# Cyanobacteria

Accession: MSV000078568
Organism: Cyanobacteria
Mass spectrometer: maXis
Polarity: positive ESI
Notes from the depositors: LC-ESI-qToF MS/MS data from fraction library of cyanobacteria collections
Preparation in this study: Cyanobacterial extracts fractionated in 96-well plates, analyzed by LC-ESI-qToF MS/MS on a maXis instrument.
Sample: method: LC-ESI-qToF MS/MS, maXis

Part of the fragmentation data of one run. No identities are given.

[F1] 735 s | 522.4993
201.1423 : 62 / 232.9029 : 63 / 270.2155 : 64 / 298.2571 : 81 / 330.7426 : 73 / 377.1458 : 63 / 506.3682 : 64 / 520.1635 : 86 / 520.3821 : 100 / 520.7319 : 68

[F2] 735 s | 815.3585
351.1337 : 81 / 362.8140 : 70 / 589.3005 : 93 / 751.2899 : 100 / 811.2197 : 78 / 811.3031 : 83 / 812.2059 : 95 / 812.4200 : 66 / 813.2277 : 73 / 813.4580 : 82

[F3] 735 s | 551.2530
122.0572 : 8 / 265.8832 : 8 / 298.2544 : 8 / 299.1649 : 9 / 464.3810 : 8 / 477.1174 : 8 / 481.1065 : 26 / 508.3860 : 100 / 509.3873 : 29 / 549.2902 : 9

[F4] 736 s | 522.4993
194.9565 : 81 / 216.9729 : 78 / 226.8127 : 97 / 237.0207 : 78 / 328.9271 : 74 / 381.9866 : 80 / 518.8901 : 100 / 520.2241 : 80 / 520.2631 : 75 / 520.9888 : 77

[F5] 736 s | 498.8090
158.8649 : 36 / 174.9085 : 9 / 226.8120 : 100 / 227.8128 : 13 / 294.7548 : 12 / 362.7022 : 26 / 455.0563 : 14 / 495.2305 : 11 / 497.0029 : 14 / 497.0778 : 16

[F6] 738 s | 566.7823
158.8672 : 42 / 226.8134 : 68 / 282.1411 : 31 / 294.7514 : 39 / 362.7008 : 100 / 363.7100 : 24 / 431.6645 : 29 / 510.2528 : 28 / 564.9791 : 33 / 565.0278 : 27

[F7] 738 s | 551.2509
427.6669 : 8 / 480.9573 : 8 / 481.0067 : 11 / 481.9617 : 8 / 497.2628 : 8 / 508.2344 : 100 / 509.2323 : 18 / 510.2295 : 9 / 520.2557 : 8 / 548.0162 : 8

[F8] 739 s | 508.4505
88.9563 : 22 / 256.0999 : 100 / 257.1048 : 41 / 284.1160 : 68 / 310.7173 : 21 / 436.9562 : 28 / 436.9938 : 23 / 462.9280 : 21 / 506.2141 : 29 / 506.7977 : 21

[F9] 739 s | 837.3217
158.8602 : 27 / 226.8077 : 100 / 328.8242 : 17 / 362.6964 : 19 / 498.6018 : 14 / 566.5260 : 23 / 580.8705 : 17 / 582.8785 : 25 / 583.8818 : 12 / 702.4160 : 14

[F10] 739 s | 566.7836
158.8656 : 29 / 226.8046 : 100 / 282.1391 : 24 / 283.1300 : 21 / 294.7506 : 43 / 362.6976 : 36 / 498.5825 : 25 / 510.2327 : 21 / 520.2435 : 20 / 530.1971 : 21

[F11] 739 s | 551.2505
130.0766 : 8 / 226.8157 : 7 / 284.1107 : 12 / 465.2162 : 8 / 480.9576 : 12 / 508.1757 : 8 / 508.2215 : 100 / 509.2256 : 39 / 510.2321 : 14 / 547.9956 : 8

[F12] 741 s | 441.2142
135.0153 : 37 / 149.9471 : 37 / 166.9547 : 34 / 304.7711 : 34 / 306.8931 : 34 / 370.9837 : 37 / 434.9196 : 34 / 437.9468 : 82 / 438.9430 : 100 / 439.2072 : 37

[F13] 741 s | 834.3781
172.9621 : 38 / 226.7993 : 73 / 435.9988 : 45 / 543.9494 : 35 / 566.5189 : 60 / 580.8573 : 41 / 582.8662 : 78 / 634.4600 : 100 / 702.4004 : 42 / 815.9789 : 54

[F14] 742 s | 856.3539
226.8028 : 54 / 243.7796 : 32 / 420.9603 : 51 / 441.0166 : 34 / 491.0058 : 31 / 515.5584 : 25 / 568.8961 : 40 / 583.4870 : 34 / 852.9559 : 100 / 853.9716 : 53

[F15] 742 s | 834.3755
158.8580 : 31 / 226.8002 : 100 / 398.9845 : 43 / 435.9933 : 26 / 491.9891 : 27 / 566.5146 : 30 / 580.8498 : 26 / 582.8658 : 37 / 830.9665 : 31 / 832.1706 : 25

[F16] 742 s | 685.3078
150.0317 : 9 / 226.7988 : 14 / 401.0093 : 8 / 418.9470 : 9 / 428.8059 : 9 / 613.9557 : 14 / 682.1053 : 8 / 682.9814 : 100 / 683.1104 : 9 / 683.1768 : 8

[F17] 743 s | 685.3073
133.0023 : 10 / 159.8604 : 9 / 217.9845 : 10 / 226.8008 : 23 / 238.9652 : 9 / 596.8368 : 10 / 613.9415 : 9 / 619.0264 : 9 / 682.1171 : 9 / 682.9863 : 100

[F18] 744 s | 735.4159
158.8609 : 57 / 188.9652 : 52 / 226.8018 : 84 / 231.8363 : 59 / 362.6861 : 70 / 731.0447 : 65 / 731.9387 : 83 / 732.0455 : 98 / 732.9754 : 74 / 733.0632 : 100

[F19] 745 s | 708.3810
438.9145 : 42 / 494.9408 : 100 / 495.9401 : 36 / 550.9678 : 81 / 551.9637 : 31 / 552.9672 : 23 / 606.9865 : 32 / 663.0190 : 72 / 664.0183 : 46 / 705.0477 : 28

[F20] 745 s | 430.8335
90.9160 : 8 / 158.8590 : 24 / 226.8033 : 100 / 227.8052 : 9 / 362.6806 : 14 / 369.0015 : 8 / 391.0042 : 8 / 426.9252 : 8 / 429.0406 : 24 / 429.1269 : 8

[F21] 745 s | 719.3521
213.0268 : 68 / 226.8017 : 100 / 243.7774 : 94 / 442.0040 : 51 / 583.4773 : 54 / 685.0649 : 47 / 714.9717 : 51 / 716.0222 : 50 / 717.0089 : 54 / 719.3586 : 76

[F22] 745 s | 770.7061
108.0078 : 92 / 226.8011 : 100 / 362.6837 : 47 / 498.5702 : 61 / 566.5249 : 46 / 634.4592 : 44 / 702.4066 : 31 / 730.0546 : 34 / 766.9694 : 35 / 767.0304 : 64

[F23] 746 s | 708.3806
438.9171 : 26 / 472.0468 : 16 / 494.9395 : 100 / 495.9411 : 42 / 550.9649 : 88 / 551.9717 : 25 / 606.9865 : 26 / 607.9899 : 16 / 663.0130 : 75 / 664.0187 : 37

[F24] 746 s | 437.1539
156.0384 : 77 / 194.8345 : 66 / 232.8371 : 63 / 301.9954 : 81 / 328.1996 : 64 / 351.0299 : 63 / 416.9432 : 66 / 433.9951 : 100 / 434.8814 : 66 / 434.9304 : 80

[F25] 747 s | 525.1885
173.0228 : 18 / 224.9796 : 19 / 270.8018 : 18 / 284.1103 : 17 / 337.9281 : 17 / 464.2270 : 18 / 522.2516 : 100 / 522.9973 : 17 / 523.1895 : 36 / 523.2559 : 71

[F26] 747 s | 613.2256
255.0679 : 68 / 265.7852 : 63 / 293.0612 : 60 / 310.1022 : 61 / 350.0281 : 59 / 529.9373 : 68 / 575.9863 : 67 / 592.4576 : 59 / 609.9586 : 87 / 611.0875 : 100

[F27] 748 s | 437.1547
164.9022 : 49 / 265.7879 : 47 / 300.7596 : 63 / 301.0252 : 71 / 320.6690 : 55 / 370.8762 : 48 / 370.9099 : 81 / 380.8912 : 47 / 433.9698 : 48 / 434.0122 : 100

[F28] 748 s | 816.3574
150.0293 : 100 / 151.0309 : 39 / 172.8739 : 20 / 226.8014 : 36 / 362.6910 : 22 / 589.0890 : 22 / 590.0930 : 23 / 812.9716 : 46 / 813.9296 : 23 / 814.0010 : 34

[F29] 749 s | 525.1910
171.0072 : 14 / 265.8872 : 15 / 270.1898 : 15 / 296.2407 : 14 / 456.6892 : 14 / 458.8132 : 14 / 464.3552 : 14 / 522.4239 : 100 / 523.1305 : 14 / 523.4274 : 38

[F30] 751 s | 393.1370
107.0502 : 7 / 135.0903 : 6 / 254.9362 : 7 / 350.9384 : 7 / 359.6501 : 6 / 368.0447 : 8 / 374.1271 : 7 / 375.1360 : 6 / 390.1826 : 6 / 393.1373 : 100
